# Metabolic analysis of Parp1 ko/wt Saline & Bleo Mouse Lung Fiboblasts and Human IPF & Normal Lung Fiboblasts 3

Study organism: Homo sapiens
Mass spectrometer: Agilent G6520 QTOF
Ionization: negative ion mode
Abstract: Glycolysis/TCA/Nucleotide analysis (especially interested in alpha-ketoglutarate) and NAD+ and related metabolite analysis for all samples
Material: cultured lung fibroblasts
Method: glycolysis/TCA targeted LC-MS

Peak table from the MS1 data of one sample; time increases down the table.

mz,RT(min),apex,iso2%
299.003,30.40,7.3e2,-
121.036,30.42,6.5e2,-
325.018,30.44,8.2e2,-
194.906,30.45,1.3e3,-
263.050,30.45,1.1e3,-
312.907,30.47,8.3e2,-
171.138,30.54,1.4e3,-
299.007,30.54,8.9e2,-
417.072,30.54,8.4e2,-
225.077,30.54,8.0e2,-
305.021,30.54,6.9e2,-
209.068,30.54,5.8e2,-
173.957,30.55,7.4e2,-
608.099,30.55,6.2e2,-
723.977,30.55,6.0e2,-
724.486,30.57,1.4e3,-
274.052,30.57,1.0e3,-
279.230,30.57,7.6e2,-
199.167,30.57,6.6e2,-
249.971,30.57,6.1e2,-
121.032,30.59,8.7e2,-
136.938,30.59,8.5e2,-
177.038,30.60,8.5e2,-
262.061,30.62,5.9e2,-
112.985,30.62,5.8e2,-
312.908,30.64,9.1e2,-
725.512,30.65,7.3e2,-
265.148,30.65,7.0e2,-
209.065,30.67,6.4e2,-
969.000,30.67,5.9e2,-
208.071,30.69,1.5e3,-
258.920,30.69,1.4e3,-
115.076,30.70,1.5e3,-
271.158,30.70,7.7e2,-
195.034,30.70,5.8e2,-
143.107,30.72,1.4e3,-
724.981,30.75,9.4e2,-
235.180,30.77,1.3e3,-
330.919,30.77,8.9e2,-
603.957,30.77,6.6e2,-
183.004,30.77,5.8e2,-
286.910,30.80,1.5e3,-
1008.004,30.80,1.0e3,-
299.003,30.80,8.8e2,-
325.020,30.80,7.8e2,-
209.936,30.85,8.3e2,-
209.069,30.85,6.1e2,-
174.954,30.87,9.2e2,-
726.507,30.87,5.9e2,-
150.931,30.89,7.5e2,-
271.083,30.90,8.3e2,-
136.891,30.90,7.0e2,-
347.008,30.90,6.8e2,-
417.073,30.92,9.3e2,-
345.087,30.92,8.5e2,-
305.022,30.92,6.4e2,-
330.922,30.92,6.3e2,-
999.016,30.94,6.5e2,-
152.933,30.94,6.2e2,-
298.998,30.95,6.4e2,-
312.905,30.97,7.4e2,-
250.040,30.97,6.3e2,-
978.975,31.00,1.1e3,-
1008.005,31.00,9.5e2,-
174.990,31.00,9.1e2,-
423.090,31.00,6.1e2,-
174.058,31.00,5.8e2,-
92.926,31.04,6.4e2,-
274.050,31.05,1.1e3,-
884.005,31.05,6.4e2,-
288.910,31.07,7.6e2,-
345.084,31.10,6.6e2,-
209.067,31.12,9.5e2,-
330.916,31.12,7.8e2,-
299.001,31.14,9.5e2,-
250.036,31.14,6.0e2,-
684.600,31.15,5.8e2,-
312.907,31.17,7.1e2,-
345.089,31.17,6.7e2,-
305.245,31.17,6.1e2,-
271.086,31.17,6.1e2,-
271.153,31.19,7.1e2,-
223.019,31.19,6.9e2,-
982.289,31.19,6.4e2,-
693.970,31.20,8.6e2,-
288.907,31.20,6.8e2,-
208.068,31.22,1.2e3,-
941.002,31.24,8.9e2,-
682.587,31.25,5.9e2,-
194.904,31.27,1.1e3,-
177.040,31.27,5.9e2,-
1008.005,31.29,1.1e3,-
305.020,31.29,9.1e2,-
417.071,31.29,8.6e2,-
269.247,31.29,8.0e2,-
265.147,31.29,6.9e2,-
435.082,31.30,7.8e2,-
723.975,31.32,5.8e2,-
347.012,31.34,7.5e2,-
185.152,31.35,6.2e2,-
345.086,31.37,9.4e2,-
116.971,31.39,9.5e2,-
684.597,31.39,6.8e2,-
274.051,31.40,1.0e3,-
994.019,31.40,6.0e2,-
417.078,31.42,6.8e2,-
897.018,31.42,6.3e2,-
116.071,31.42,6.0e2,-
435.080,31.45,7.4e2,-
279.231,31.45,7.2e2,-
724.985,31.45,7.1e2,-
209.933,31.45,6.7e2,-
1007.991,31.47,8.7e2,-
258.923,31.50,9.8e2,-
177.038,31.50,8.3e2,-
271.087,31.50,7.7e2,-
299.003,31.52,8.1e2,-
711.478,31.52,7.9e2,-
194.908,31.54,1.1e3,-
173.957,31.54,8.8e2,-
183.006,31.55,5.8e2,-
235.180,31.57,1.4e3,-
199.168,31.57,8.3e2,-
303.231,31.57,6.8e2,-
130.085,31.57,6.8e2,-
999.013,31.57,6.7e2,-
211.064,31.57,6.1e2,-
171.137,31.59,1.4e3,-
311.166,31.59,8.0e2,-
174.056,31.60,6.1e2,-
1005.971,31.62,1.5e3,-
116.972,31.62,1.1e3,-
723.984,31.62,6.6e2,-
968.999,31.62,5.9e2,-
253.216,31.64,1.0e3,-
1007.999,31.64,9.3e2,-
173.956,31.65,6.7e2,-
258.920,31.69,1.3e3,-
171.102,31.69,6.6e2,-
176.988,31.70,9.7e2,-
121.033,31.70,9.0e2,-
129.091,31.70,8.2e2,-
325.018,31.70,7.4e2,-
757.978,31.70,6.8e2,-
423.087,31.70,5.9e2,-
709.939,31.70,5.8e2,-
269.247,31.72,1.1e3,-
130.089,31.74,7.1e2,-
715.973,31.74,6.9e2,-
177.042,31.75,7.9e2,-
116.072,31.75,6.8e2,-
288.911,31.75,6.2e2,-
711.974,31.79,5.8e2,-
339.033,31.80,6.6e2,-
682.588,31.80,6.2e2,-
299.002,31.82,7.4e2,-
116.969,31.84,9.4e2,-
725.506,31.84,7.3e2,-
209.066,31.85,6.5e2,-
262.060,31.87,6.3e2,-
253.214,31.90,1.0e3,-
152.932,31.92,6.0e2,-
194.906,31.94,1.2e3,-
211.066,31.94,7.0e2,-
293.175,31.95,6.5e2,-
209.933,31.95,6.4e2,-
435.086,31.97,6.4e2,-
311.169,31.99,7.9e2,-
288.908,32.00,8.1e2,-
173.957,32.02,6.1e2,-
183.002,32.02,6.1e2,-
136.890,32.04,7.7e2,-
271.157,32.05,7.5e2,-
279.232,32.05,6.2e2,-
142.020,32.05,5.8e2,-
194.903,32.07,1.0e3,-
305.022,32.07,7.8e2,-
723.478,32.07,6.7e2,-
269.246,32.10,7.6e2,-
325.017,32.10,7.4e2,-
263.053,32.12,1.3e3,-
171.139,32.14,1.4e3,-
262.062,32.14,6.3e2,-
225.076,32.14,6.2e2,-
249.974,32.15,8.6e2,-
113.021,32.15,5.9e2,-
723.484,32.17,6.4e2,-
253.217,32.20,1.3e3,-
1046.006,32.20,8.6e2,-
234.924,32.20,5.9e2,-
130.086,32.22,9.3e2,-
171.136,32.25,1.6e3,-
136.935,32.25,8.0e2,-
339.035,32.25,6.0e2,-
347.011,32.27,5.8e2,-
171.101,32.29,9.0e2,-
828.986,32.29,6.0e2,-
234.004,32.30,6.0e2,-
248.042,32.34,1.4e3,-
724.493,32.34,8.9e2,-
